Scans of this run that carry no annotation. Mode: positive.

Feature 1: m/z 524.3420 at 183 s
169.1125	100
217.1168	73
136.0512	72
197.1099	70
261.1095	58
233.1127	57
120.0545	42
245.1133	42
263.1251	41
116.0435	37
70.0318	31
215.1219	24
185.1454	24
213.1421	24
183.1292	18
310.2010	17
211.1264	17
312.1809	15

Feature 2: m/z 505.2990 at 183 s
229.1386	100
136.0513	37
230.1415	15
249.1452	14
70.0316	13
183.1292	9
86.0655	6
244.1509	5
155.0591	4
337.2144	4
217.1165	4
137.0543	4
120.0543	2
250.1481	2
252.1196	2
365.2109	2
211.0904	2
245.1132	2

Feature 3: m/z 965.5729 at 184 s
965.5720	100
751.4379	33
852.4869	14
752.4406	13
650.3876	11
211.1271	10
308.1861	9
638.3519	7
733.4282	7
183.1296	7
853.4891	6
215.1225	6
522.3272	5
537.3010	5
421.2753	5
409.2397	4
755.4324	4
734.4281	4

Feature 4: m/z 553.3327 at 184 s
360.1836	100
263.1255	100
326.1975	81
229.1387	64
200.1210	16
327.2005	16
70.0315	11
230.1422	9
195.0942	9
126.0294	8
171.1281	7
199.1257	5
167.0966	4
228.1185	4
201.1059	4
155.0955	3
183.0932	3
98.0310	3

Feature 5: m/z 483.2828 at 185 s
215.1221	100
183.1295	20
211.1264	19
70.0316	15
308.1864	15
216.1250	14
391.2272	8
409.2378	8
86.0656	7
312.1819	5
169.1122	5
294.1699	5
316.1756	5
230.0978	4
426.2653	4
195.0947	4
126.0291	4
440.2456	4

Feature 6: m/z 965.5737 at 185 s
965.5722	100
751.4373	35
852.4871	15
752.4401	13
211.1267	11
650.3878	10
308.1865	9
733.4278	8
183.1295	8
638.3515	7
215.1217	6
853.4897	6
421.2746	6
409.2384	5
522.3269	5
537.3035	5
755.4326	5
947.5574	4

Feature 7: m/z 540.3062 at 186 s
215.1220	100
263.1254	72
200.1210	45
169.1126	25
70.0315	24
201.1057	14
136.0511	14
308.1865	14
216.1253	13
197.1101	13
226.1387	12
217.1173	12
129.0767	12
264.1288	11
211.1269	11
120.0543	11
537.3013	10
183.1301	10

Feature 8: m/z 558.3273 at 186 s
263.1256	100
360.1834	93
361.1864	25
264.1288	19
171.1285	8
70.0317	8
195.0943	6
126.0295	5
199.1255	5
362.1888	3
167.0969	3
166.0647	2
98.0309	2
265.1311	2
72.0478	1
213.1061	1
229.1390	1
120.0545	1

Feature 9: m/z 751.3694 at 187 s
489.2312	100
751.3691	83
263.1254	81
326.1613	56
261.1096	49
233.1127	30
490.2340	29
360.1842	27
166.0652	26
197.1101	26
169.1124	22
461.2353	20
136.0512	16
264.1288	14
392.1747	13
209.0749	13
342.1720	11
588.3018	11

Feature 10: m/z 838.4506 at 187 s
838.4496	100
594.3240	63
365.2106	48
337.2145	41
230.0976	25
595.3275	22
609.3398	17
252.1205	11
366.2146	10
183.1297	10
245.1138	10
338.2180	8
577.2968	8
155.0591	7
581.3444	7
610.3431	7
217.1164	6
741.3966	5

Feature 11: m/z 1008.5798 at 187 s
779.4698	100
1008.5779	69
680.3998	61
780.4733	38
567.3138	35
681.4005	22
581.3284	19
230.0979	18
468.2412	18
339.1935	15
326.1974	14
226.1038	11
781.4735	11
438.2671	11
568.3134	10
652.4038	10
640.3646	9
360.1834	9

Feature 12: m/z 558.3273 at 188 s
263.1255	100
360.1835	95
361.1866	25
264.1287	19
70.0316	9
171.1284	8
195.0939	6
126.0293	6
199.1256	5
206.1002	4
229.1387	3
167.0966	3
362.1892	3
166.0649	2
98.0312	2
265.1313	2
72.0475	2
213.1059	2

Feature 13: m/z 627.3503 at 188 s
383.2217	100
229.1387	88
286.1642	41
155.0591	26
384.2244	24
217.1167	22
627.3502	19
245.1133	18
230.1419	12
337.2148	9
530.2953	9
287.1676	6
252.1203	6
70.0315	6
183.1297	6
127.0611	6
365.2100	5
399.1966	5

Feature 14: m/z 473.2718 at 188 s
229.1386	100
217.1166	34
70.0316	16
230.1419	14
245.1133	9
120.0544	8
183.1295	6
218.1199	6
376.2148	4
246.1162	2
263.1251	1
231.1448	1
377.2191	1
132.0773	1

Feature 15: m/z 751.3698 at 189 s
489.2309	100
263.1254	90
751.3689	83
326.1613	69
261.1101	57
344.1726	44
233.1130	39
360.1837	35
197.1099	34
490.2346	33
169.1124	32
166.0649	27
588.3014	24
229.1392	23
461.2355	23
244.1141	23
136.0515	22
227.0871	19

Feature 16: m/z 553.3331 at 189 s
263.1256	100
360.1837	93
326.1975	46
229.1389	42
70.0316	11
126.0293	9
327.2004	8
171.1285	8
195.0940	7
200.1212	7
230.1416	6
199.1257	4
183.1294	4
201.1055	4
86.0654	4
167.0967	4
120.0544	3
211.1260	3

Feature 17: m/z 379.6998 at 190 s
217.1168	100
245.1136	56
227.0865	43
199.0896	33
70.0316	32
268.1523	29
143.0943	28
344.1736	25
229.1025	24
171.0919	22
118.0598	20
72.0475	19
120.0545	18
218.1203	17
183.0932	17
169.0762	16
169.1127	11
326.1613	11

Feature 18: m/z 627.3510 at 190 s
383.2216	100
229.1388	99
286.1641	43
155.0591	33
217.1165	31
384.2246	26
627.3497	25
245.1137	24
337.2141	13
230.1421	13
183.1292	11
70.0316	11
365.2099	10
263.1253	9
530.2956	9
360.1831	8
252.1197	8
127.0612	8

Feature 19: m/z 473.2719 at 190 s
229.1385	100
217.1165	41
70.0316	26
183.1297	17
120.0543	15
230.1419	14
263.1256	13
245.1133	12
211.1265	7
376.2136	7
218.1197	7
86.0658	5
116.0433	3
199.0671	3
219.1323	3
247.1295	3
121.0581	2
264.1298	2

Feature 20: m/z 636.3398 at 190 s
233.1128	100
261.1099	68
376.1790	29
244.1142	23
279.1216	20
233.1494	17
120.0549	17
234.1164	16
70.0316	14
261.1453	14
136.0513	13
183.1293	13
116.0435	12
262.1138	11
211.1272	11
147.0530	8
245.1151	8
377.1828	7

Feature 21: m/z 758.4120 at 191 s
344.1728	100
588.3021	30
227.0867	28
217.1169	19
345.1760	17
245.1130	13
589.3049	12
268.1526	10
199.0898	9
758.4117	7
229.1022	6
491.2468	6
229.1386	6
247.1146	5
326.1613	5
70.0317	4
387.2330	4
415.2278	4

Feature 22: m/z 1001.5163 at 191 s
1001.5152	100
594.3241	35
365.2106	18
772.4065	15
337.2146	13
595.3274	11
230.0975	10
741.3959	6
773.4086	6
744.4108	5
229.1391	5
261.1100	4
530.2949	4
984.4906	4
366.2136	3
233.1128	3
512.2852	3
577.2981	3

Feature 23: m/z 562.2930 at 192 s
263.1256	100
264.1286	19
120.0543	16
536.2853	15
326.1974	15
226.1392	13
70.0316	12
229.1389	12
326.1614	10
373.2160	10
217.1168	10
166.0651	10
211.1270	9
183.1296	8
129.0770	7
238.1038	7
537.2899	7
210.1057	6

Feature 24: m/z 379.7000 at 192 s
378.1925	100
217.1172	56
265.1017	53
70.0319	43
245.1134	38
227.0863	29
120.0548	28
199.0907	22
143.0937	19
86.0654	18
268.1525	18
183.0937	15
171.0921	15
72.0475	14
344.1724	14
136.0512	14
218.1205	14
229.1371	13

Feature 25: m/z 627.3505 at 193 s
383.2217	100
229.1388	97
286.1643	41
627.3495	35
155.0590	28
384.2244	24
217.1169	24
245.1138	18
230.1417	14
337.2141	13
183.1297	10
530.2947	9
365.2101	8
70.0314	7
127.0612	7
287.1672	7
252.1199	6
326.1985	6

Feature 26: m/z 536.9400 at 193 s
215.1217	100
263.1253	91
211.1270	85
229.1387	75
183.1294	40
169.1124	28
70.0317	25
129.0769	22
197.1100	18
226.1392	18
264.1282	17
324.2172	16
389.1783	15
136.0511	14
310.2014	14
84.0494	13
328.2135	13
120.0542	12

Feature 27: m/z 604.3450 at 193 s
166.0396	100
183.1294	72
279.1320	72
211.1268	70
229.1391	47
326.1977	31
376.1902	25
251.1362	23
249.1206	21
261.1192	20
489.2779	18
110.0435	16
116.0436	15
277.1166	14
280.1356	13
70.0313	12
136.0519	11
138.0422	11

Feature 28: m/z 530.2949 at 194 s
229.1387	100
155.0592	52
127.0609	36
70.0315	15
230.1420	14
120.0545	10
284.1263	8
183.1293	7
217.1163	7
156.0620	5
302.1383	4
136.0509	4
181.0294	4
245.1132	3
376.2140	3
180.0936	3
128.0647	3
274.1417	3

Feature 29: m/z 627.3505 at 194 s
229.1391	100
383.2218	93
286.1642	40
155.0593	32
627.3498	31
217.1165	24
384.2245	22
245.1140	20
230.1421	17
337.2140	13
183.1293	11
326.1973	9
530.2959	8
70.0315	8
365.2098	8
252.1198	8
624.0345	8
287.1677	7

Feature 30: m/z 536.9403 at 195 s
263.1253	100
215.1225	58
229.1386	50
211.1273	38
169.1125	37
129.0773	24
70.0317	23
226.1387	22
183.1300	22
197.1100	20
264.1285	20
136.0512	17
389.1790	15
245.1145	14
120.0543	14
84.0497	14
217.1165	13
328.2124	12

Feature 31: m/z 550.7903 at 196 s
230.0976	100
337.2144	34
365.2107	26
136.0512	18
235.1287	16
183.1295	16
213.0699	14
231.1007	13
217.1166	12
155.0591	12
245.1137	11
263.1253	10
252.1200	10
70.0316	10
399.1967	8
338.2176	7
366.2138	7
133.0359	5

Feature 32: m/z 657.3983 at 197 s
360.1838	100
263.1256	48
361.1866	25
199.1258	15
171.1283	7
264.1284	7
229.1386	6
197.1102	5
459.2562	5
195.0941	4
169.1131	4
70.0317	3
362.1891	3
126.0298	3
296.1859	2
395.2578	2
298.2007	2
183.1294	2

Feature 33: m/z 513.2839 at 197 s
245.0993	100
171.1283	30
455.2605	29
342.1723	27
120.0542	14
217.1168	14
472.2872	13
246.1029	13
427.2654	13
70.0315	12
199.1254	10
456.2646	9
227.0869	8
358.2036	8
195.0943	8
343.1759	6
486.2669	6
72.0474	5

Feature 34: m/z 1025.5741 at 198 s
827.4336	100
1025.5728	56
828.4345	49
781.4638	40
583.3235	38
782.4648	20
829.4379	15
455.2617	14
584.3239	14
682.3936	12
342.1727	10
653.4028	9
245.1001	7
783.4670	6
373.1643	5
654.4031	5
683.3951	5
555.3322	4

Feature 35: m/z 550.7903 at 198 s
230.0975	100
337.2144	38
439.2865	33
365.2107	28
183.1293	28
136.0512	23
235.1283	19
211.1266	17
217.1167	15
213.0697	15
155.0589	15
231.0992	14
70.0315	14
245.1136	13
263.1249	12
252.1199	12
326.1985	9
338.2165	8

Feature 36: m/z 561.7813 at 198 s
136.0515	100
263.1260	88
360.1832	73
217.1163	70
235.1285	65
361.1880	57
229.1390	40
245.1141	33
70.0313	28
120.0552	26
230.0974	25
264.1279	22
183.1307	19
244.1146	19
116.0434	18
431.2130	17
236.1316	17
430.7119	16

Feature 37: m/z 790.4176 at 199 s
383.2220	100
790.4168	91
229.1390	60
286.1644	27
384.2250	23
261.1097	21
233.1130	17
530.2953	16
155.0593	12
408.1857	10
120.0544	9
245.1138	8
230.1422	8
136.0515	8
217.1172	7
562.2651	6
627.3503	6
337.2149	5

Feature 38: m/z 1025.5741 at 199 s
1025.5734	100
827.4348	80
682.3939	53
583.3228	47
828.4305	46
781.4645	31
455.2610	20
683.3978	19
584.3236	18
782.4642	17
829.4367	15
342.1734	14
554.3325	12
478.2629	10
197.1105	10
926.5073	9
654.4003	9
344.1731	9

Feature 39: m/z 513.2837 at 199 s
283.1164	100
245.0996	66
70.0316	34
229.1385	34
342.1721	30
116.0438	29
455.2610	27
227.0876	25
344.1740	23
171.1288	19
120.0545	19
217.1163	19
318.1343	18
255.1195	18
183.1297	18
199.0892	15
284.1195	14
169.1121	14

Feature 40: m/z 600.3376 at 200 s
197.1100	100
229.1387	91
225.1075	78
372.1834	46
120.0543	35
70.0316	23
600.3371	21
183.1299	16
142.0985	16
230.1420	15
217.1171	13
198.1130	12
245.1094	12
226.1095	12
373.1862	11
344.1879	10
263.1248	9
215.1212	9

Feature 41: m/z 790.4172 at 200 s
383.2216	100
790.4161	81
229.1388	64
286.1639	29
261.1098	23
384.2250	22
233.1130	17
530.2948	15
155.0595	13
120.0544	10
245.1139	10
408.1853	9
136.0510	9
230.1421	8
217.1167	8
390.1744	6
70.0316	6
505.2404	5

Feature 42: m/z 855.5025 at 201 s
360.1834	100
496.3099	37
397.2381	33
361.1865	23
855.5015	18
298.1650	17
263.1255	16
497.3130	10
398.2408	7
468.3143	7
296.1854	7
197.1102	6
369.2419	6
478.2985	6
459.2561	6
395.2589	4
199.0893	3
169.1126	3

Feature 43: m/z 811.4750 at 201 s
360.1833	100
361.1862	23
353.2100	22
263.1255	22
452.2815	20
325.2130	14
424.2863	14
254.1357	13
811.4731	7
155.0590	6
453.2850	6
226.1389	5
459.2555	5
169.1122	5
197.1096	5
354.2129	4
425.2894	4
407.2596	3

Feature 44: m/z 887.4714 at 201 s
887.4706	100
480.2780	51
365.2101	43
337.2144	30
481.2816	14
772.4055	12
627.3495	10
366.2129	9
261.1095	8
183.1296	7
233.1131	6
211.1267	6
252.1200	6
773.4072	6
338.2173	5
155.0590	5
744.4100	5
562.2649	4

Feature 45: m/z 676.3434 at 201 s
263.1255	100
460.2880	46
189.0678	41
488.2837	41
375.1953	33
229.1390	19
264.1291	18
273.1470	17
461.2910	16
213.1065	15
244.1142	15
120.0545	15
376.1625	15
347.1980	14
70.0316	13
489.2850	13
226.1392	11
386.2379	10

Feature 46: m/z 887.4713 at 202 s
887.4708	100
480.2778	55
365.2106	48
337.2143	39
383.2218	23
627.3513	17
481.2812	14
772.4064	13
366.2132	10
261.1097	10
183.1296	8
233.1130	8
252.1200	8
229.1390	7
155.0591	7
211.1267	7
773.4092	7
338.2171	7

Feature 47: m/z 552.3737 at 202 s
229.1387	100
211.1268	48
183.1295	34
230.1420	16
552.3738	12
324.2182	11
70.0315	8
212.1299	7
342.2296	6
86.0653	5
184.1327	5
306.2069	4
439.2855	4
325.2212	3
421.2762	2
126.0296	2
343.2327	1
231.1441	1

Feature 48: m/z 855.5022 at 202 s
360.1835	100
496.3097	36
397.2381	34
361.1869	22
263.1254	19
298.1646	18
855.5007	16
497.3132	10
296.1852	8
468.3147	8
398.2415	7
478.2983	6
197.1110	5
459.2563	5
369.2422	5
229.1393	5
199.0899	5
341.1736	4

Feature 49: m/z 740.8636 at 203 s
263.1253	100
217.1165	22
226.1389	16
264.1292	15
714.3843	12
229.1381	11
245.1138	9
166.0644	8
70.0317	8
233.0786	7
244.1147	6
326.1972	6
209.0749	6
360.1837	6
326.1607	5
610.8199	5
715.3865	4
585.3406	4

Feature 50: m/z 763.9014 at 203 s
244.1140	100
245.1161	18
656.3257	14
147.0529	11
326.1979	10
365.2101	10
337.2147	7
263.1252	7
229.1387	6
217.1162	6
609.3392	5
657.3296	5
360.1817	5
227.0866	5
357.2042	4
211.1268	3
230.0977	3
70.0314	3

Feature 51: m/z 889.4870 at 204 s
383.2218	100
627.3502	37
229.1388	26
889.4859	26
384.2249	21
628.3533	15
286.1640	11
245.1138	10
217.1169	9
263.1255	9
360.1837	8
399.1964	6
887.4710	6
530.2956	5
365.2100	4
337.2144	4
235.1285	4
155.0593	3

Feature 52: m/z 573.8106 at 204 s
474.7396	100
475.2412	66
171.1284	34
426.2120	29
475.7429	19
404.7209	18
199.1255	16
426.7130	15
461.2674	15
70.0316	13
425.2042	8
231.1543	8
390.7221	8
405.2219	7
215.1215	7
183.1291	6
447.2669	6
86.0653	6

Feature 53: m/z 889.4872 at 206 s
383.2219	100
627.3504	35
229.1389	27
889.4866	22
384.2248	20
628.3537	14
286.1642	11
245.1136	10
217.1168	9
263.1255	9
360.1839	8
399.1961	6
530.2955	5
155.0593	4
235.1286	4
230.1426	3
337.2138	3
790.4180	3

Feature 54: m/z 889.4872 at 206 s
383.2217	100
229.1389	32
627.3505	31
384.2248	21
889.4861	19
286.1643	13
628.3533	12
245.1138	11
263.1255	10
217.1170	10
360.1832	8
399.1965	5
155.0591	5
530.2944	5
235.1286	5
365.2103	4
337.2142	4
230.1420	3

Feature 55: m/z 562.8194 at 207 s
344.1729	100
171.1288	86
227.0868	83
455.2602	73
199.0892	58
342.1729	51
199.1257	41
245.1084	38
427.2648	31
472.2887	30
70.0314	30
229.1024	29
120.0543	25
118.0598	23
326.1616	22
345.1750	21
456.2641	21
292.1544	20

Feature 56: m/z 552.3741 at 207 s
229.1387	100
211.1268	44
183.1295	40
230.1416	16
70.0314	14
324.2184	9
86.0658	8
552.3730	7
212.1296	6
244.1136	6
342.2285	5
326.1976	5
184.1330	4
341.1732	4
226.1020	4
120.0546	4
110.0433	4
209.0750	4

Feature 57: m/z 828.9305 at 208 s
341.1728	100
244.1145	26
673.3389	22
434.1984	20
342.1756	19
226.1026	16
644.3406	11
526.2672	10
645.3442	10
531.2535	9
674.3407	8
436.2507	7
323.1613	7
395.2224	7
406.2018	7
488.2467	6
616.3443	6
245.1149	5

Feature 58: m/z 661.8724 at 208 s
245.0985	100
583.3231	20
397.2382	18
496.3097	18
246.1024	13
298.1649	11
455.2595	10
342.1718	8
360.1834	8
584.3262	8
229.1374	7
497.3133	6
70.0316	6
86.0656	5
355.1531	5
148.0381	5
296.1854	5
263.1262	4

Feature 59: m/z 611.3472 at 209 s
245.0990	100
296.1852	18
583.3238	17
197.1095	16
246.1020	13
455.2617	12
342.1718	12
395.2577	10
229.1393	9
169.1124	9
70.0315	9
584.3253	7
201.1042	7
492.3143	7
183.1303	5
120.0547	5
86.0658	5
116.0433	5

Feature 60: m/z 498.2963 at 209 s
116.0436	100
342.1730	90
171.1284	86
199.1257	85
455.2611	55
120.0545	52
227.0857	40
245.1141	39
226.1031	33
217.1154	31
229.1385	29
86.0657	24
70.0316	24
472.2894	23
101.0416	23
427.2660	22
197.1096	20
84.0131	19

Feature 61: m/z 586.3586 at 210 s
263.1255	100
211.1268	50
183.1296	37
264.1286	19
70.0316	12
586.3591	11
324.2176	9
212.1301	7
86.0655	7
376.2152	6
255.0990	6
283.0947	5
360.1837	5
184.1329	4
217.1166	4
306.2079	4
120.0539	4
245.1143	4

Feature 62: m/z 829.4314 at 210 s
341.1729	100
244.1142	28
673.3388	23
434.1982	21
342.1757	18
226.1023	17
526.2677	11
644.3404	11
674.3424	9
645.3428	9
436.2507	8
229.1393	8
406.2005	8
326.1964	8
531.2528	8
360.1824	7
395.2226	7
323.1618	6

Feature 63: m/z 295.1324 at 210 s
120.0544	100
222.1097	19
130.0396	14
113.0078	14
103.0259	11
121.0595	9
131.0471	4
267.1357	4
223.1136	3
204.0715	3
91.0234	3
144.0566	2
70.0315	2
250.1038	2
110.0434	2
205.0828	2
85.0090	2
119.0443	2

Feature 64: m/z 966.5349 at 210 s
360.1833	100
361.1865	21
508.2738	20
409.2023	13
263.1258	11
607.3444	10
509.2766	5
480.2784	4
381.2058	4
459.2559	3
608.3479	3
362.1891	3
410.2052	3
169.1130	2
264.1281	2
310.1295	2
197.1102	1
481.2807	1

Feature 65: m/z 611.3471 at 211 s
259.1414	100
199.1259	93
287.1379	93
344.1729	90
245.0987	85
583.3232	73
174.0454	58
608.3060	55
227.0864	55
171.1279	49
197.1101	47
199.0896	46
455.2605	40
342.1716	32
609.3113	30
169.1122	29
70.0317	28
584.3243	27

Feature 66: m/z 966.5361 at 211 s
360.1836	100
361.1866	22
508.2738	20
409.2026	15
263.1257	14
607.3447	9
509.2769	6
381.2067	5
480.2787	5
459.2556	3
410.2054	3
608.3476	3
362.1891	3
264.1290	2
310.1292	2
169.1128	2
197.1101	2
296.1854	1

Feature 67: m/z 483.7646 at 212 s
263.1252	100
360.1838	89
169.1126	79
296.1853	65
197.1099	61
395.2593	60
409.2026	42
70.0317	39
310.1297	29
381.2058	23
140.0463	22
361.1866	21
264.1284	21
393.2426	17
292.1173	15
396.2624	15
185.0726	14
297.1878	13

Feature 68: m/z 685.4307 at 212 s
211.1267	100
183.1294	90
441.3024	66
245.1133	65
324.2179	47
231.1546	46
217.1167	40
685.4293	32
342.1724	27
455.2608	26
185.1458	20
442.3051	17
568.3481	16
212.1301	15
86.0654	15
229.1385	13
510.8006	12
70.0317	11

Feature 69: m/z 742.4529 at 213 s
211.1268	100
441.3023	88
183.1296	77
155.0591	48
324.2184	43
742.4528	42
231.1546	34
625.3707	33
512.2844	31
484.2886	28
399.1960	28
284.1271	26
302.1387	26
442.3055	24
127.0612	19
597.3760	18
371.2010	16
245.1138	15

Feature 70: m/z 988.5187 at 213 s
988.5183	100
360.1836	5
841.4434	2
326.1976	2
229.1397	2
189.0675	2
361.1876	2
944.4931	2
263.1271	1
945.4883	1
244.1136	1
230.0965	1
183.1309	1
211.1256	1
482.2931	1
842.4481	1
985.5359	1
986.5306	1

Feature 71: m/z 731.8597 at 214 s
263.1253	100
226.1393	20
264.1288	17
714.3852	14
217.1175	13
340.1232	9
166.0643	8
70.0316	7
715.3866	6
229.1384	5
245.1101	5
326.1605	5
209.0756	5
389.2109	4
487.1989	4
585.3392	4
360.1847	4
459.2031	4

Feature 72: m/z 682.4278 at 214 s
231.1547	100
185.1450	87
510.8004	84
211.1269	77
441.3012	66
183.1299	59
511.3028	54
567.3432	51
86.0654	49
213.1427	45
230.0974	45
229.1382	44
567.8449	40
324.2181	31
461.2665	27
245.1138	26
404.7205	26
624.3900	26

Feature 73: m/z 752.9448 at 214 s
360.1835	100
263.1258	29
361.1864	25
264.1295	6
751.4367	5
638.3520	4
362.1894	4
211.1267	3
459.2556	3
229.1385	3
429.2654	2
308.1853	2
197.1100	2
195.0938	2
183.1298	2
169.1129	2
70.0318	2
733.4255	2

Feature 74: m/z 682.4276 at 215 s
230.0975	100
231.1545	39
185.1455	29
211.1271	27
510.7994	24
86.0654	21
183.1295	18
511.3027	18
441.3025	18
567.3428	17
229.1391	17
355.1773	16
213.1430	15
567.8434	13
70.0313	11
461.2637	10
324.2179	10
462.2677	10

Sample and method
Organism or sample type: Micrococcus sp.
Mass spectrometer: impact HD
Extract: SPE HLB, 100% MeOH elution
Material: culture extract of skin isolate
Setting: human skin isolate
Medium: TSB
Project: Human Skin Microbiome Isolates
Keywords: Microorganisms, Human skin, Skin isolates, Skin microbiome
